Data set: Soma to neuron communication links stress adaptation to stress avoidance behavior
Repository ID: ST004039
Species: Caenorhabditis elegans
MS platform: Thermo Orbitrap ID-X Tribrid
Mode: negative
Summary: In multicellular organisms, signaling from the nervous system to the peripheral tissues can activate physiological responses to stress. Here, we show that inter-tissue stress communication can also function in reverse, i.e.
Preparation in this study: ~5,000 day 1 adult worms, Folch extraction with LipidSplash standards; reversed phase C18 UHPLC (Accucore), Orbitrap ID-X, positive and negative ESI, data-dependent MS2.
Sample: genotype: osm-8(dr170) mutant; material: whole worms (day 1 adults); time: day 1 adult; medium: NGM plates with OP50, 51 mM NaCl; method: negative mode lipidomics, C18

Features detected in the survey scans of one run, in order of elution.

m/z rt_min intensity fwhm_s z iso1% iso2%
960.859 20.90 7.7e4 4 1 78 -
1011.843 20.92 6.8e4 6 1 69 -
263.940 20.92 6.1e4 38 - - -
287.983 20.96 3.9e4 30 - - -
901.749 20.98 7.6e4 4 1 81 -
273.978 21.01 4.0e4 75 - - -
915.764 21.02 9.4e4 4 1 68 -
944.863 21.07 4.4e4 4 1 75 -
294.179 21.10 7.9e4 137 - - -
903.765 21.10 3.8e4 7 1 75 -
484.213 21.12 4.8e4 21 - - -
288.005 21.13 4.8e4 25 - - -
917.780 21.14 4.2e4 5 1 58 -
287.984 21.16 4.1e4 18 - - -
929.780 21.18 8.2e4 3 1 69 -
996.842 21.21 5.8e4 7 1 24 -
368.242 21.21 5.8e4 29 1 28 -
943.796 21.22 1.2e5 3 1 70 23
287.984 21.24 5.5e4 19 - - -
957.811 21.25 7.3e4 4 - - -
350.010 21.27 1.7e5 54 - - -
305.987 21.27 7.2e4 42 - - -
931.796 21.27 4.3e4 5 1 75 -
310.202 21.30 2.4e5 111 - - -
432.953 21.36 8.7e4 71 - - -
960.786 21.36 4.8e4 5 1 57 -
283.254 21.36 4.8e4 17 - - -
958.815 21.36 3.9e4 4 - - -
286.036 21.36 7.7e4 33 - - -
283.256 21.36 4.7e4 15 - - -
289.992 21.39 1.8e5 212 - - -
971.827 21.39 6.4e4 4 1 89 21
974.801 21.39 6.7e4 4 1 73 27
283.277 21.39 3.7e4 3 - - -
1018.657 21.40 1.4e5 3 1 62 21
341.145 21.42 4.7e4 59 - - -
289.030 21.43 1.1e5 69 - - -
288.002 21.45 5.8e4 6 - - -
959.827 21.45 4.6e4 3 1 74 22
287.984 21.48 5.1e4 21 - - -
289.998 21.49 1.5e5 149 - - -
988.817 21.51 5.2e4 3 1 62 -
288.004 21.51 5.0e4 6 - - -
512.244 21.51 4.2e4 6 - - -
288.004 21.52 5.8e4 26 - - -
1046.688 21.56 6.7e4 4 1 77 -
1194.011 21.57 5.6e4 6 1 69 -
976.817 21.57 5.0e4 6 1 77 -
283.254 21.57 5.0e4 8 - - -
263.950 21.58 2.2e5 66 1 7 -
314.010 21.58 4.0e4 17 - - -
368.241 21.58 3.8e4 23 - - -
990.833 21.61 7.5e4 4 1 57 33
341.966 21.61 1.2e5 43 - - -
283.272 21.63 8.2e4 38 - - -
265.947 21.63 7.9e4 53 - - -
301.973 21.65 4.4e4 17 - - -
418.325 21.66 4.7e4 204 - - -
255.241 21.67 5.0e4 27 - - -
1004.848 21.68 4.4e4 8 1 59 -
311.186 21.68 1.3e5 174 - - -
474.964 21.69 6.7e4 45 - - -
250.145 21.71 4.5e4 188 - - -
283.260 21.72 1.6e5 4 - - -
1222.042 21.72 1.2e5 6 1 88 38
291.968 21.73 4.7e4 39 - - -
372.971 21.74 7.9e4 70 - - -
256.963 21.74 4.3e4 51 - - -
255.241 21.75 4.2e4 9 - - -
283.260 21.77 2.0e5 3 - - -
283.254 21.77 7.0e4 13 - - -
287.984 21.77 5.0e4 12 - - -
255.224 21.77 4.1e4 11 - - -
1018.864 21.79 3.7e4 6 - - -
257.947 21.80 4.5e4 74 - - -
288.003 21.82 4.8e4 28 - - -
346.260 21.85 2.1e5 247 - - -
1304.166 21.85 4.4e4 4 1 79 46
1307.140 21.85 4.2e4 4 1 106 44
1250.073 21.87 1.0e5 7 1 106 43
283.254 21.87 6.2e4 12 - - -
508.357 21.87 5.0e4 170 - - -
287.984 21.87 4.3e4 6 - - -
468.281 21.87 3.9e4 40 - - -
283.260 21.88 1.5e5 5 - - -
299.202 21.89 1.0e5 184 - - -
473.218 21.92 5.3e4 200 - - -
255.224 21.92 3.9e4 7 - - -
277.181 21.93 1.6e5 288 - - -
347.263 21.93 4.3e4 34 - - -
283.274 21.98 6.5e4 69 - - -
283.255 21.98 5.4e4 11 - - -
288.005 21.98 4.7e4 57 - - -
255.241 21.98 4.0e4 11 - - -
292.192 22.00 1.2e5 414 - - -
1278.105 22.03 3.9e4 9 1 91 -
283.260 22.04 1.4e5 4 - - -
255.154 22.06 3.9e4 135 - - -
278.184 22.08 4.3e4 22 - - -
775.612 22.11 4.3e4 69 - - -
301.217 22.14 6.5e4 184 - - -
283.255 22.14 6.1e4 9 - - -
283.254 22.17 5.2e4 7 1 19 -
391.288 22.18 5.8e4 145 - - -
325.184 22.22 6.1e4 278 - - -
417.322 22.27 1.7e5 285 - - -
683.101 22.28 7.5e4 361 - - -
391.315 22.34 6.9e4 271 - - -
283.254 22.38 5.5e4 15 - - -
255.241 22.44 3.7e4 9 - - -
352.213 22.50 3.9e4 158 - - -
283.274 22.51 5.5e4 26 - - -
417.340 22.54 3.7e4 68 - - -
399.330 22.56 5.1e4 149 - - -
297.989 22.67 5.1e4 132 - - -
283.254 22.68 5.7e4 16 - - -
283.260 22.84 1.2e5 3 - - -
311.169 22.87 6.0e4 274 - - -
288.004 22.89 3.7e4 12 - - -
339.200 22.90 3.8e4 179 - - -
283.256 22.94 5.3e4 5 - - -
275.165 22.97 4.8e4 157 - - -
283.255 22.98 6.1e4 14 - - -
255.237 23.00 5.5e4 4 - - -
265.148 23.03 6.3e4 273 - - -
292.025 23.03 6.3e4 293 - - -
283.255 23.11 6.6e4 13 - - -
507.354 23.17 1.3e5 290 - - -
283.273 23.22 5.6e4 30 - - -
283.256 23.25 6.0e4 6 - - -
283.260 23.28 1.1e5 4 - - -
283.260 23.35 9.4e4 3 - - -
283.256 23.36 5.2e4 4 - - -
283.272 23.46 5.5e4 17 - - -
283.255 23.51 5.8e4 19 - - -
283.274 23.52 5.3e4 30 - - -
613.559 23.52 5.0e4 186 - - -
283.260 23.54 1.1e5 5 - - -
463.346 23.61 7.2e4 241 - - -
283.273 23.75 4.5e4 28 - - -
283.255 23.82 4.9e4 17 - - -
283.254 23.88 5.7e4 14 - - -
265.048 24.06 1.6e5 284 - - -
435.315 24.07 4.3e4 52 - - -
387.956 24.14 5.7e4 236 - - -
283.274 24.19 4.1e4 7 - - -
283.274 24.24 4.7e4 9 - - -
283.256 24.25 5.0e4 4 - - -
283.254 24.32 4.9e4 7 - - -
283.255 24.36 6.2e4 15 - - -
283.274 24.37 4.4e4 9 - - -
283.274 24.42 4.3e4 12 - - -
283.256 24.44 4.8e4 10 - - -
283.260 24.45 9.8e4 3 - - -
366.270 24.57 8.1e4 209 - - -
283.273 24.59 4.2e4 7 - - -
283.256 24.65 4.7e4 10 - - -
451.325 24.70 1.1e5 274 - - -
283.274 24.75 4.5e4 5 - - -
283.274 24.76 4.2e4 11 - - -
283.255 24.79 4.6e4 12 - - -
283.274 24.83 4.2e4 14 - - -
370.013 24.94 4.0e4 138 - - -
283.273 24.94 4.4e4 4 - - -
283.255 24.95 4.4e4 15 - - -
419.239 24.97 6.5e4 145 - - -
283.256 25.02 5.0e4 10 - - -
283.256 25.07 5.1e4 4 - - -
283.255 25.18 4.3e4 15 - - -
338.239 25.18 4.3e4 132 - - -
283.275 25.24 3.8e4 20 - - -
534.019 25.26 3.9e4 36 - - -
283.255 25.28 4.5e4 16 - - -
447.270 25.36 1.1e5 205 - - -
285.036 25.40 1.7e5 203 - - -
283.273 25.43 4.3e4 7 - - -
283.255 25.50 4.2e4 18 - - -
342.994 25.53 3.7e4 60 - - -
283.273 25.54 4.8e4 11 - - -
283.255 25.58 4.1e4 19 - - -
283.274 25.64 4.3e4 5 - - -
283.256 25.66 4.5e4 8 - - -
283.273 25.83 4.1e4 8 - - -
283.274 25.83 3.7e4 7 - - -
283.256 25.85 4.0e4 9 - - -
392.975 25.88 6.7e4 103 - - -
280.979 25.89 9.2e4 166 - - -
337.236 25.91 1.7e5 237 - - -
424.997 25.92 3.7e4 63 - - -
283.255 25.93 4.2e4 15 - - -
294.987 25.98 5.4e4 157 - - -
449.042 25.99 1.4e5 185 - - -
452.016 26.01 6.3e4 118 - - -
447.959 26.01 4.9e4 125 - - -
307.998 26.03 1.1e5 151 - - -
474.978 26.04 4.9e4 122 - - -
390.000 26.05 1.7e5 166 - - -
362.981 26.05 1.0e5 152 - - -
283.256 26.06 4.5e4 4 - - -
367.038 26.07 1.9e5 203 - - -
283.953 26.08 4.5e4 86 - - -
283.274 26.11 4.0e4 12 - - -
527.447 26.12 5.0e4 46 - - -
255.236 26.13 5.1e4 3 - - -
529.273 26.16 4.4e4 86 - - -
365.956 26.18 6.5e4 162 - - -
293.050 26.20 3.7e4 103 - - -
283.256 26.22 4.2e4 12 - - -
313.238 26.30 4.2e4 16 - - -
258.023 26.30 3.7e4 10 - - -
373.010 26.33 2.1e5 7 - - -
455.013 26.33 2.0e5 6 - - -
317.977 26.33 1.8e5 8 - - -
481.982 26.33 1.7e5 6 - - -
537.016 26.33 1.5e5 6 - - -
399.979 26.33 1.4e5 5 - - -
472.004 26.33 1.3e5 111 1 18 -
369.997 26.33 1.1e5 244 - - -
531.045 26.33 1.1e5 7 - - -
613.048 26.33 8.6e4 6 - - -
701.022 26.33 7.9e4 5 - - -
444.984 26.33 7.7e4 18 - - -
255.048 26.33 6.2e4 8 - - -
526.988 26.33 5.3e4 8 - - -
401.005 26.33 5.2e4 7 - - -
355.995 26.33 5.0e4 5 - - -
473.275 26.33 4.6e4 10 - - -
377.218 26.33 4.4e4 11 - - -
319.002 26.33 4.3e4 9 - - -
531.281 26.33 4.1e4 10 - - -
695.050 26.33 4.0e4 5 - - -
429.249 26.33 3.8e4 11 - - -
519.244 26.33 3.7e4 9 - - -
291.007 26.36 2.1e5 7 - - -
839.029 26.36 2.0e5 4 - - -
398.982 26.36 1.9e5 6 - - -
480.985 26.36 1.7e5 6 - - -
316.979 26.36 1.6e5 6 - - -
431.228 26.36 1.5e5 8 1 21 -
407.192 26.36 1.4e5 8 - - -
554.007 26.36 1.4e5 8 - - -
391.197 26.36 1.3e5 9 1 26 -
299.006 26.36 1.2e5 6 - - -
403.000 26.36 1.2e5 6 - - -
619.020 26.36 1.2e5 6 - - -
375.202 26.36 1.1e5 9 1 23 -
447.223 26.36 1.1e5 9 - - -
636.010 26.36 1.1e5 6 - - -
485.024 26.36 1.0e5 6 - - -
465.234 26.36 1.0e5 9 - - -
403.021 26.36 9.9e4 8 - - -
381.009 26.36 9.8e4 6 - - -
395.192 26.36 9.6e4 6 - - -
350.161 26.36 9.4e4 9 1 35 -
562.988 26.36 9.2e4 6 - - -
485.003 26.36 9.1e4 7 - - -
321.018 26.36 8.7e4 6 - - -
567.006 26.36 8.6e4 6 - - -
477.234 26.36 8.5e4 9 - - -
449.239 26.36 8.5e4 9 - - -
463.012 26.36 8.3e4 6 - - -
445.244 26.36 8.2e4 9 - - -
379.197 26.36 8.2e4 9 - - -
283.029 26.36 8.1e4 6 - - -
493.265 26.36 7.9e4 6 - - -
461.239 26.36 7.5e4 11 1 23 -
519.281 26.36 7.1e4 8 - - -
567.027 26.36 7.0e4 6 - - -
320.997 26.36 7.0e4 6 - - -
433.244 26.36 7.0e4 9 - - -
453.234 26.36 6.9e4 6 - - -
463.218 26.36 6.9e4 8 - - -
405.213 26.36 6.7e4 10 - - -
318.974 26.36 6.5e4 6 - - -
400.977 26.36 6.5e4 6 - - -
563.985 26.36 6.4e4 5 - - -
489.270 26.36 6.4e4 10 1 33 -
649.009 26.36 6.0e4 6 - - -
489.234 26.36 6.0e4 10 - - -
477.270 26.36 5.9e4 9 - - -
449.203 26.36 5.9e4 10 - - -
539.271 26.36 5.8e4 6 - - -
608.992 26.36 5.7e4 6 - - -
482.979 26.36 5.6e4 6 - - -
503.249 26.36 5.6e4 8 - - -
361.223 26.36 5.6e4 12 - - -
451.218 26.36 5.5e4 9 - - -
291.145 26.36 5.5e4 11 - - -
535.276 26.36 5.4e4 9 - - -
523.276 26.36 5.4e4 9 - - -
718.013 26.36 5.3e4 7 - - -
547.276 26.36 5.3e4 9 - - -
297.095 26.36 5.2e4 9 - - -
417.249 26.36 5.2e4 10 - - -
491.250 26.36 5.2e4 11 - - -
487.255 26.36 5.1e4 10 - - -
690.995 26.36 5.0e4 6 - - -
503.286 26.36 4.9e4 9 - - -
507.244 26.36 4.9e4 9 - - -
507.281 26.36 4.7e4 8 - - -
463.255 26.36 4.6e4 7 - - -
649.030 26.36 4.4e4 6 - - -
447.260 26.36 4.4e4 8 - - -
521.260 26.36 4.3e4 9 - - -
800.016 26.36 4.2e4 6 - - -
491.286 26.36 4.2e4 9 - - -
393.213 26.36 4.1e4 8 - - -
388.206 26.36 4.1e4 9 - - -
391.233 26.36 4.0e4 8 - - -
443.192 26.36 3.8e4 12 - - -
577.287 26.36 3.8e4 8 - - -
479.250 26.36 3.7e4 8 - - -
511.017 26.38 1.7e5 6 - - -
841.002 26.38 1.4e5 5 - - -
481.229 26.38 7.6e4 9 - - -
435.223 26.38 7.5e4 11 - - -
473.239 26.38 7.4e4 9 - - -
421.208 26.38 7.4e4 9 - - -
437.239 26.38 7.1e4 7 - - -
505.265 26.38 6.9e4 8 - - -
475.254 26.38 6.5e4 10 - - -
443.229 26.38 5.5e4 8 - - -
509.260 26.38 5.1e4 9 - - -
493.229 26.38 4.4e4 10 - - -
549.292 26.38 4.2e4 10 - - -
501.270 26.38 4.1e4 9 - - -
373.223 26.38 4.0e4 13 - - -
515.249 26.38 3.8e4 10 - - -
509.022 26.41 7.7e4 7 - - -
738.999 26.41 4.4e4 6 - - -
656.996 26.41 4.0e4 6 - - -
528.957 26.43 9.3e4 8 - - -
427.018 26.43 8.5e4 9 - - -
610.960 26.43 5.3e4 8 - - -
574.994 26.43 5.1e4 7 - - -
305.059 26.43 4.3e4 8 - - -
364.951 26.45 2.2e5 9 1 9 -
446.954 26.45 1.5e5 8 - - -
345.015 26.45 9.8e4 9 - - -
410.987 26.45 5.6e4 8 - - -
492.990 26.45 5.5e4 8 - - -
404.944 26.46 4.4e4 5 - - -
276.874 26.48 7.5e4 4 - - -
342.876 26.48 6.3e4 5 - - -
424.879 26.48 4.5e4 5 - - -
260.873 26.49 1.0e5 5 - - -
254.865 26.49 4.1e4 13 - - -
272.883 26.49 5.6e4 6 - - -
358.946 26.50 4.7e4 10 - - -
256.866 26.50 6.0e4 10 - - -
253.866 26.50 3.9e4 10 - - -
365.031 26.55 5.8e4 12 - - -
447.034 26.57 4.6e4 11 - - -
283.028 26.59 9.8e4 28 - - -
288.030 26.67 5.5e4 20 - - -
416.022 27.10 3.7e4 184 - - -
473.275 28.51 6.4e4 191 - - -
556.260 29.28 3.8e4 158 1 42 -
